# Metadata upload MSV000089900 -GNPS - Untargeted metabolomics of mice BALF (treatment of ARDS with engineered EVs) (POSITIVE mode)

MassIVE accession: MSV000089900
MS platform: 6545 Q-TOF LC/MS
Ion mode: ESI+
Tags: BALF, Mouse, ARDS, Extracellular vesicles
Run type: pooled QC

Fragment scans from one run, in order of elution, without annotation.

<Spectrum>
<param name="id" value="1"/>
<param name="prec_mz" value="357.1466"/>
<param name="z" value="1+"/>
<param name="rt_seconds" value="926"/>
<mz_values>85.044 88.980 103.958 103.990 108.090 139.024 183.060 197.091 197.106 199.046 209.243 224.910 242.865 251.095 254.998 257.257 270.967 279.210 293.135 293.194 293.348 300.863 302.902 306.952 307.157 310.851 311.188 318.048 325.141 325.224 325.391 326.825 339.187 340.712 357.147</mz_values>
<intensity_values>5 3 8 1 3 4 3 2 1 3 1 3 1 3 5 5 2 7 3 1 2 1 2 2 12 2 2 2 2 2 1 4 1 1 100</intensity_values>
</Spectrum>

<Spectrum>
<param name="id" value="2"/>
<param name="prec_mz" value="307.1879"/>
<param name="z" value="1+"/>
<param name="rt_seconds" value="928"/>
<mz_values>80.051 84.958 92.079 97.064 105.031 141.127 146.943 150.999 158.999 160.988 173.087 183.936 184.175 190.024 194.978 197.084 202.989 206.899 210.914 211.101 214.916 215.214 222.000 227.198 242.942 243.056 244.905 247.204 251.023 255.925 256.915 269.048 274.024 275.195 289.181 307.191</mz_values>
<intensity_values>27 38 13 18 33 39 14 39 13 14 9 15 20 12 10 54 37 16 15 22 18 11 19 32 13 16 9 28 18 17 10 13 11 10 32 100</intensity_values>
</Spectrum>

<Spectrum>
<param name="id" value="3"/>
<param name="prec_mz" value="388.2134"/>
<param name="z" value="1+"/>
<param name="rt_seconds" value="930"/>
<mz_values>57.071 60.078 81.071 83.049 97.061 99.061 100.060 106.070 111.113 113.077 118.074 128.058 129.073 130.077 131.930 133.106 140.114 178.166 181.040 199.076 207.065 229.093 245.008 254.237 255.236 265.224 269.249 310.172 312.897 314.291 323.227 325.245 327.165 344.217 356.331 372.030</mz_values>
<intensity_values>28 26 23 46 22 59 24 35 27 32 38 53 32 100 24 25 98 55 28 21 25 24 54 22 31 50 82 31 26 30 29 32 31 22 66 33</intensity_values>
</Spectrum>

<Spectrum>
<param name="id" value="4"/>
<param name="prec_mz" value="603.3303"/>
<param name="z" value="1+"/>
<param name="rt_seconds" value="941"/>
<mz_values>55.056 85.065 85.083 89.058 90.974 133.088 291.193 291.226 325.268 335.126 573.279 584.983</mz_values>
<intensity_values>3 3 3 3 3 3 45 10 4 100 3 2</intensity_values>
</Spectrum>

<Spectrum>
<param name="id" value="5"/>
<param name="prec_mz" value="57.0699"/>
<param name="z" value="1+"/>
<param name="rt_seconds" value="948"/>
<mz_values>55.053 57.070</mz_values>
<intensity_values>94 100</intensity_values>
</Spectrum>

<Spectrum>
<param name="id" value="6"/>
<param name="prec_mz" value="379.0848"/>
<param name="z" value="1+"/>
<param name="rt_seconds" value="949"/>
<mz_values>86.094 86.991 100.112 109.011 123.078 149.024 156.997 160.967 175.002 175.072 185.077 189.005 204.960 216.999 217.999 228.942 230.977 233.029 235.010 239.962 248.948 248.986 256.042 273.951 279.035 291.072 292.071 314.867 314.883 319.228 323.022 333.236 335.099 347.135 348.135 361.291</mz_values>
<intensity_values>3 11 6 3 3 20 7 5 4 4 3 2 14 100 5 4 2 9 45 3 34 2 3 4 2 36 3 3 2 2 4 2 3 32 2 3</intensity_values>
</Spectrum>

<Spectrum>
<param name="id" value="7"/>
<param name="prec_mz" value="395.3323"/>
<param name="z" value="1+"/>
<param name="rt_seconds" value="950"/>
<mz_values>57.069 58.066 80.946 84.960 87.045 87.061 89.059 97.046 99.064 111.113 113.078 134.091 149.024 157.133 181.119 185.092 200.049 202.894 217.055 218.991 232.970 235.059 236.974 249.068 258.847 261.045 262.044 262.072 264.089 301.142 305.229 331.171 359.010 363.110 364.117 378.081</mz_values>
<intensity_values>4 5 3 6 7 5 3 9 9 3 10 3 4 4 4 3 3 5 17 3 3 3 3 9 5 100 7 3 5 3 3 8 3 32 3 5</intensity_values>
</Spectrum>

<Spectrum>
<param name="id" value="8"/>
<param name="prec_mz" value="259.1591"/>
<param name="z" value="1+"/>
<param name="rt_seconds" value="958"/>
<mz_values>57.068 58.072 60.079 61.058 84.959 86.103 88.979 105.033 106.070 111.007 111.046 129.018 129.056 165.088 171.100 181.066 194.940 197.031 200.200 213.025 226.990 228.978 229.132 241.163</mz_values>
<intensity_values>5 12 36 5 6 4 8 25 2 23 15 100 38 3 13 16 28 19 12 2 7 5 6 18</intensity_values>
</Spectrum>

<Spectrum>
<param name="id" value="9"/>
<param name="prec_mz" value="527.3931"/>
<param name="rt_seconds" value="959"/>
<mz_values>220.151 237.045 242.287 248.797 420.280 437.046 437.371 495.717 495.859 495.903 503.875 509.671 519.834 520.214 521.299 523.040 527.391</mz_values>
<intensity_values>1 2 1 1 2 1 1 1 1 1 1 1 1 1 1 1 100</intensity_values>
</Spectrum>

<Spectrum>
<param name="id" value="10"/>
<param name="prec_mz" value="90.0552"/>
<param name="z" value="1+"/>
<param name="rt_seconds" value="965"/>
<mz_values>65.039 90.055</mz_values>
<intensity_values>12 100</intensity_values>
</Spectrum>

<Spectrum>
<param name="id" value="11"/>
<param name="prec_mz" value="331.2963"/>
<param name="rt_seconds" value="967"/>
<mz_values>60.080 148.934 271.230 272.219 275.158 295.160 297.236 298.959 299.069 313.274 331.296</mz_values>
<intensity_values>64 2 2 10 3 2 2 3 2 3 100</intensity_values>
</Spectrum>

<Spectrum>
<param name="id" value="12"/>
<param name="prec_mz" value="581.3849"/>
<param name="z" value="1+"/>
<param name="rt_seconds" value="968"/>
<mz_values>80.053 87.040 90.054 103.074 139.078 221.117 223.135 242.172 266.182 268.193 294.206 310.169 310.232 311.175 329.144 355.228 359.180 361.128 375.285 381.201 399.216 477.003 493.404 501.279 515.324 519.380 535.144 537.399 563.368 563.503 565.951 566.842 581.384</mz_values>
<intensity_values>7 6 21 6 3 6 7 4 25 5 8 95 5 2 2 2 3 3 4 4 24 2 23 4 2 2 3 14 3 2 5 5 100</intensity_values>
</Spectrum>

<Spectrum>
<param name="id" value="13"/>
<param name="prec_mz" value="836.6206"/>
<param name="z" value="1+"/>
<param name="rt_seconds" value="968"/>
<mz_values>133.081 204.157 254.212 316.183 383.240 477.427 478.425 494.234 498.115 521.416 565.406 566.416 646.047 821.454</mz_values>
<intensity_values>2 2 2 3 14 42 6 3 3 16 100 11 2 4</intensity_values>
</Spectrum>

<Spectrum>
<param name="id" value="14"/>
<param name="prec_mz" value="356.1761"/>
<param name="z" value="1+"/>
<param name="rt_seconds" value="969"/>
<mz_values>84.912 85.100 106.087 110.100 133.054 139.095 168.067 182.085 193.127 194.048 225.151 236.169 249.182 266.179 286.033 300.171 310.169 338.280</mz_values>
<intensity_values>5 2 4 3 3 5 9 2 5 3 4 3 2 57 3 5 100 3</intensity_values>
</Spectrum>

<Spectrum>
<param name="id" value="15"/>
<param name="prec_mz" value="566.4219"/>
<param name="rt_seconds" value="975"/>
<mz_values>184.097 294.205 294.790 295.205 296.193 326.872 417.463 426.971 427.082 430.407 448.281 506.108 526.296 534.388 535.248 535.311 535.359 548.725 551.774 553.996 563.961 564.796 566.426</mz_values>
<intensity_values>10 32 2 9 8 6 2 26 1 6 2 5 2 6 5 10 2 8 3 3 9 4 100</intensity_values>
</Spectrum>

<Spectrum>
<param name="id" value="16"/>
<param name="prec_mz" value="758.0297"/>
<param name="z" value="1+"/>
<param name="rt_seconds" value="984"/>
<mz_values>95.047 101.060 109.065 124.080 133.082 147.100 176.897 177.110 210.116 215.081 266.171 306.095 309.945 329.166 340.004 365.444 402.839 431.360 441.740 484.030 493.274 511.409 539.072 551.304 551.343 583.270 621.348 633.787 647.420 679.724 688.714 691.520 696.488 712.148 748.242</mz_values>
<intensity_values>20 27 71 83 28 12 21 30 30 45 25 24 18 17 100 9 12 16 40 29 44 41 27 82 15 22 8 46 19 21 17 17 18 61 22</intensity_values>
</Spectrum>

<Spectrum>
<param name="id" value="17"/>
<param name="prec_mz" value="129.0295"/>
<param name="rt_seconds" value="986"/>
<mz_values>76.995 84.960 96.937 97.005 100.932 109.023 129.030</mz_values>
<intensity_values>1 4 3 15 11 1 100</intensity_values>
</Spectrum>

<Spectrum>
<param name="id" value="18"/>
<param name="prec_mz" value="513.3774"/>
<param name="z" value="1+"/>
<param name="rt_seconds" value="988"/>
<mz_values>104.105 142.998 175.129 175.159 197.092 197.121 199.141 215.076 254.128 271.126 271.184 335.237 345.263 377.939 409.012 435.055 437.203 439.145 440.957 453.101 455.219 481.453 483.774 513.375</mz_values>
<intensity_values>17 2 44 4 35 6 19 12 31 20 18 13 29 15 28 16 5 2 17 32 32 10 23 100</intensity_values>
</Spectrum>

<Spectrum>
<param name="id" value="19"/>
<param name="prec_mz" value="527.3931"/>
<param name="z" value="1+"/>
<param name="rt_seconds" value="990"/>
<mz_values>81.065 89.058 129.039 133.085 165.083 165.119 242.022 253.116 274.093 283.277 295.130 321.207 325.385 327.199 328.208 331.196 340.362 346.145 354.873 355.185 357.147 390.835 398.351 409.225 412.328 432.274 437.210 440.868 463.880 467.119 471.314 477.671 495.370 496.445 509.483 527.391</mz_values>
<intensity_values>64 41 16 39 96 16 17 21 20 17 39 42 13 49 27 13 30 20 15 23 30 17 28 11 63 48 13 11 42 13 15 14 35 20 33 100</intensity_values>
</Spectrum>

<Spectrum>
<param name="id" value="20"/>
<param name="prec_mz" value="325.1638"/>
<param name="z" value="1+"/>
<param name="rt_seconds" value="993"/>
<mz_values>75.025 84.960 109.100 123.114 171.079 181.999 227.204 264.208 293.142 293.194 325.165</mz_values>
<intensity_values>18 15 4 6 10 3 9 3 9 5 100</intensity_values>
</Spectrum>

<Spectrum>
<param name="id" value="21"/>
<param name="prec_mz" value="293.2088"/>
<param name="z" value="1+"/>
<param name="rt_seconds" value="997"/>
<mz_values>56.966 57.068 57.083 95.046 97.100 128.059 163.019 179.071 187.151 197.120 198.949 207.130 215.968 225.104 230.855 231.932 233.135 244.965 261.174 261.221 261.909 275.165 275.285 293.210</mz_values>
<intensity_values>26 20 3 10 33 6 15 42 42 19 11 5 33 22 11 3 5 5 14 7 19 38 3 100</intensity_values>
</Spectrum>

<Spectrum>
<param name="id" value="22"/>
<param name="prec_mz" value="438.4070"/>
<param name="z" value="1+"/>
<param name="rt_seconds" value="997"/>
<mz_values>61.011 89.058 90.976 95.084 97.046 103.020 103.056 107.086 124.110 133.085 135.078 139.995 147.076 172.083 177.113 197.177 203.108 239.149 247.200 288.201 312.241 319.256 359.940 371.162 374.088 374.841 380.335 394.203 406.315 407.179 413.186 420.326 420.402 421.286 430.305 438.413</mz_values>
<intensity_values>1 4 2 4 3 2 2 3 4 8 2 3 3 4 5 1 1 5 1 1 2 3 2 2 2 2 9 2 2 2 4 4 14 3 2 100</intensity_values>
</Spectrum>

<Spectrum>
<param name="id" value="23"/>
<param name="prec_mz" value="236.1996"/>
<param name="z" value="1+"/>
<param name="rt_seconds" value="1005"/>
<mz_values>51.023 128.946 160.882 164.105</mz_values>
<intensity_values>100 40 15 58</intensity_values>
</Spectrum>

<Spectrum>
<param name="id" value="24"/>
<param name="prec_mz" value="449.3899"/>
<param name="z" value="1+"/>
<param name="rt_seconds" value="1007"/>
<mz_values>68.977 83.084 89.060 97.101 121.995 171.113 178.166 179.123 181.067 196.977 221.188 233.088 233.155 236.199 265.180 272.100 281.169 287.199 299.145 313.911 321.255 373.252 377.319 389.244 391.262 393.199 393.272 406.112 414.343 417.260 431.122</mz_values>
<intensity_values>11 4 7 2 2 3 3 5 4 4 3 6 7 100 2 3 3 3 2 3 13 2 8 4 3 4 4 2 4 4 2</intensity_values>
</Spectrum>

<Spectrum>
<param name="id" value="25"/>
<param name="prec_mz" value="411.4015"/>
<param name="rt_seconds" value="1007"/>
<mz_values>71.087 74.094 87.025 159.116 205.811 299.275 299.307 313.275 346.965 346.988 355.341 365.142 365.258 366.295 371.749 376.208 379.000 379.183 379.303 393.341 393.394 393.978 394.235 394.257 411.403</mz_values>
<intensity_values>5 1 2 2 1 9 1 5 2 1 11 3 3 1 1 2 4 2 1 1 1 2 2 1 100</intensity_values>
</Spectrum>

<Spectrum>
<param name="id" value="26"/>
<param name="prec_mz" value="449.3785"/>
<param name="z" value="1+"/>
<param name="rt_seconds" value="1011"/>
<mz_values>68.977 71.084 122.983 125.041 150.027 159.084 177.031 195.120 209.129 247.061 253.214 271.203 296.191 301.144 303.258 316.278 321.261 321.298 321.342 323.119 330.251 337.161 342.044 355.059 365.139 366.155 371.798 375.266 381.131 381.291 399.200 417.116 418.070 431.354 446.340 449.378</mz_values>
<intensity_values>22 7 3 2 4 6 3 12 5 4 2 11 2 11 5 6 15 7 1 4 14 5 4 2 6 2 2 2 5 10 7 7 8 5 1 100</intensity_values>
</Spectrum>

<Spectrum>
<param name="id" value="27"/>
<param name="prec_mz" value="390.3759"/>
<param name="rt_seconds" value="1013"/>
<mz_values>60.080 91.055 150.044 297.080 298.083 299.187 316.286 317.262 327.200 338.737 355.068 358.371 358.923 359.165 371.372 373.043 373.321 374.253 374.382 374.426 374.664 390.377</mz_values>
<intensity_values>3 3 1 2 8 2 1 1 2 6 2 1 2 6 1 1 3 4 6 1 2 100</intensity_values>
</Spectrum>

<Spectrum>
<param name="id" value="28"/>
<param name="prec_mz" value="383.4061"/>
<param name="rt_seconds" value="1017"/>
<mz_values>57.067 131.049 139.111 203.143 319.086 324.295 327.263 333.141 335.047 337.175 338.339 349.317 351.124 351.187 351.278 351.871 365.304 366.769 368.092</mz_values>
<intensity_values>100 35 59 72 42 33 42 69 24 65 33 98 39 49 66 22 54 64 26</intensity_values>
</Spectrum>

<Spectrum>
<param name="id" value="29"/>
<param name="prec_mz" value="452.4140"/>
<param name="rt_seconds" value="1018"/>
<mz_values>71.084 239.148 345.657 391.977 402.933 407.301 407.671 419.796 420.895 421.164 434.143 435.120 435.367 443.299 448.767</mz_values>
<intensity_values>51 71 92 33 48 46 67 73 60 25 98 44 100 100 56</intensity_values>
</Spectrum>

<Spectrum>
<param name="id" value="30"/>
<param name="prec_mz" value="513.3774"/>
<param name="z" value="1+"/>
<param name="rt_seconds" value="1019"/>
<mz_values>89.060 89.095 103.073 104.103 114.982 124.079 177.110 204.110 229.045 236.976 240.100 285.101 295.180 327.201 327.269 355.221 365.889 404.780 405.348 411.376 462.827 481.454 485.997 496.414 513.376</mz_values>
<intensity_values>22 2 5 6 24 83 16 20 39 18 44 11 20 51 2 9 14 15 8 7 44 24 5 11 100</intensity_values>
</Spectrum>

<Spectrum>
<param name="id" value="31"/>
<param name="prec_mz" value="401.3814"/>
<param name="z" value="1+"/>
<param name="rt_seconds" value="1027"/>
<mz_values>57.069 71.083 75.024 83.086 85.048 85.102 97.045 99.063 113.079 117.074 125.077 127.058 127.095 129.072 131.088 141.106 144.020 144.059 145.105 167.125 179.178 183.154 197.169 239.220 257.111 258.054 281.266 282.271 298.304 300.197 309.115 313.292 320.265 331.299 337.267 369.242</mz_values>
<intensity_values>4 5 22 4 14 18 10 64 70 9 16 9 15 34 4 3 3 3 5 5 3 4 3 7 4 7 100 10 5 3 4 64 4 7 7 4</intensity_values>
</Spectrum>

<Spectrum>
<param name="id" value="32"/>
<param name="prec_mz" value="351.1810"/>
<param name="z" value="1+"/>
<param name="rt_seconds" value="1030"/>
<mz_values>69.069 71.047 97.026 97.063 127.074 147.079 147.120 149.095 149.134 149.157 159.902 191.992 200.935 211.913 215.081 217.160 221.120 234.154 236.946 243.085 252.822 252.862 305.236 313.904 313.941 319.165 319.298 330.978</mz_values>
<intensity_values>14 23 46 80 44 100 4 82 6 5 7 6 18 34 7 11 26 35 41 24 30 4 17 36 3 25 9 21</intensity_values>
</Spectrum>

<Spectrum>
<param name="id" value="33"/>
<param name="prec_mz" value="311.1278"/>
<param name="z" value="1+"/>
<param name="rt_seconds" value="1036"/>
<mz_values>83.086 130.045 135.041 142.939 161.090 163.916 167.095 220.177 227.101 237.094 241.086 265.084 279.220 307.133 309.149 311.125</mz_values>
<intensity_values>4 11 3 100 2 2 9 7 11 3 3 4 12 5 3 96</intensity_values>
</Spectrum>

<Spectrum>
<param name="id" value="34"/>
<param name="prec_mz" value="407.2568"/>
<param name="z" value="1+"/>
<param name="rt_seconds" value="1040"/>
<mz_values>81.071 89.061 91.066 111.077 127.032 133.083 135.079 139.057 174.966 177.109 195.115 200.114 201.091 213.121 216.111 217.116 239.150 281.175 283.267 335.237 339.319 351.193 352.911 375.340 378.217 379.826 407.256</mz_values>
<intensity_values>1 6 1 3 7 9 1 3 3 2 1 1 2 6 18 2 3 2 2 1 2 12 1 1 37 1 100</intensity_values>
</Spectrum>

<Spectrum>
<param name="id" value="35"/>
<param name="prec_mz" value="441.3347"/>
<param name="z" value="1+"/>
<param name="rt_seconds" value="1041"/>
<mz_values>69.068 73.046 89.058 103.057 104.107 109.065 114.984 115.057 142.936 147.084 157.106 175.134 186.066 187.112 192.949 199.077 211.060 213.089 213.205 219.140 226.890 245.158 299.284 311.129 311.308 339.228 367.248 377.195 383.331 393.015 409.176 409.306 422.004 423.317 424.005 424.309</mz_values>
<intensity_values>66 35 43 54 33 62 62 92 83 33 46 44 36 43 37 56 37 100 42 49 62 45 33 36 31 82 66 37 44 76 35 72 35 40 29 29</intensity_values>
</Spectrum>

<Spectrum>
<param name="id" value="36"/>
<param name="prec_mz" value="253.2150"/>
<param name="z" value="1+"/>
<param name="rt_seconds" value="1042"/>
<mz_values>57.069 84.960 84.994 90.975 121.097 139.115 165.050 209.156 209.225 241.256</mz_values>
<intensity_values>12 100 6 42 26 56 63 83 3 6</intensity_values>
</Spectrum>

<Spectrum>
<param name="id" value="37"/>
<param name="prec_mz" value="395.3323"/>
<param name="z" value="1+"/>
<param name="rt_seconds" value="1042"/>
<mz_values>57.068 59.028 73.045 85.044 85.098 85.916 89.060 97.048 99.061 99.118 101.075 113.077 115.090 115.115 133.086 141.109 194.881 213.202 240.100 240.159 267.949 297.145 326.696 377.326</mz_values>
<intensity_values>100 29 10 60 40 4 14 72 36 2 10 49 30 2 6 20 38 16 50 3 3 25 8 13</intensity_values>
</Spectrum>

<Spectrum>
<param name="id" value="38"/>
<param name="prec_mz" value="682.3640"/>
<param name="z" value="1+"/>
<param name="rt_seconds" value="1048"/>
<mz_values>99.080 104.109 177.111 210.181 249.091 295.190 337.027 383.309 388.421 415.241 472.815 505.125 581.239 582.198 582.241 630.547 630.597 634.172 637.307 638.309 641.385 650.355 662.365 664.540 672.854 682.371</mz_values>
<intensity_values>26 21 11 10 4 7 12 19 4 21 3 26 36 5 16 11 2 5 100 2 7 17 12 4 5 14</intensity_values>
</Spectrum>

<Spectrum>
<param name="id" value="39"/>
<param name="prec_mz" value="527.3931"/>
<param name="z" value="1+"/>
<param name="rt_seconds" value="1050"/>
<mz_values>71.089 74.098 80.047 89.057 103.084 113.130 169.006 171.959 183.010 183.023 202.980 221.029 240.154 262.080 272.267 282.046 321.204 369.186 369.260 411.295 415.329 423.307 459.199 463.159 471.403 477.223 482.434 509.421 509.451 527.388</mz_values>
<intensity_values>27 27 25 53 33 16 5 7 50 21 14 4 18 27 28 4 17 16 6 27 7 9 9 17 16 5 17 12 3 100</intensity_values>
</Spectrum>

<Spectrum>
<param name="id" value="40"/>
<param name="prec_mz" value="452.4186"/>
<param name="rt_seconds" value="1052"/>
<mz_values>239.148 395.273 396.358 397.285 417.293 420.295 421.266 425.234 434.361 434.902 435.368 435.430 449.025 452.423</mz_values>
<intensity_values>1 1 1 1 1 1 3 2 2 1 1 2 3 100</intensity_values>
</Spectrum>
